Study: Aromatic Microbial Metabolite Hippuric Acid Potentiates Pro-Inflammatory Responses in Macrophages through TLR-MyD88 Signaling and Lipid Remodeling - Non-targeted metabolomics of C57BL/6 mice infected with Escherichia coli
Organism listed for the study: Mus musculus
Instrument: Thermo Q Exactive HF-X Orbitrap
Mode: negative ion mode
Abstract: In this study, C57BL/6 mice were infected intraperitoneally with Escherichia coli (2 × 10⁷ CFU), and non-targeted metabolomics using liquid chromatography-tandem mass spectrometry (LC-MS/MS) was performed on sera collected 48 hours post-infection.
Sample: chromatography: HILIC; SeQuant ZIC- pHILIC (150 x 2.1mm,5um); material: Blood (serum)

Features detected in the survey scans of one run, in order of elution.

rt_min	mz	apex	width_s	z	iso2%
8.78	147.0298	4.3e5	42	-	-
8.78	234.9323	1.2e5	26	-	-
8.80	158.9519	1.8e6	8	-	-
8.80	92.0474	8.2e5	5	-	-
8.80	234.9234	3.5e5	43	-	-
8.86	92.0475	8.0e5	6	-	-
8.86	156.9460	4.1e5	67	-	-
8.86	266.0127	3.5e5	10	-	-
8.88	195.9057	1.2e6	31	-	-
8.88	172.9535	9.2e4	17	-	-
8.89	157.1233	5.0e6	7	-	-
8.91	146.0458	1.1e5	36	-	-
8.93	143.1076	5.2e6	9	-	-
8.93	416.8729	1.8e5	74	-	-
8.93	162.9600	1.2e5	32	-	-
8.95	157.1233	4.9e6	8	-	-
8.95	129.0921	2.6e6	14	-	-
8.95	89.0244	1.1e6	31	-	-
8.95	414.8758	9.3e5	70	-	-
8.95	358.8803	3.1e5	79	-	-
8.95	343.9948	2.7e5	10	-	-
8.97	101.0607	5.2e6	11	-	-
8.97	93.0345	5.1e6	28	-	-
8.97	87.0451	3.8e6	14	-	-
8.97	336.8985	2.2e6	84	1	13
8.97	112.9855	8.1e5	10	-	-
8.97	75.0087	7.5e5	7	-	-
8.97	78.9590	2.9e5	36	-	-
8.97	298.9134	2.7e5	41	-	-
8.97	114.9340	1.8e5	37	-	-
8.97	518.8498	1.7e5	51	-	-
8.97	168.9108	1.6e5	31	-	-
8.99	116.9285	4.1e6	16	-	-
8.99	95.9801	1.0e6	8	-	-
8.99	436.8576	1.7e5	74	-	-
9.01	195.9057	1.6e6	8	-	-
9.01	117.9286	4.5e5	42	-	-
9.01	352.8580	1.8e5	34	-	-
9.03	156.9460	4.8e5	26	-	-
9.03	161.0454	3.9e5	75	-	-
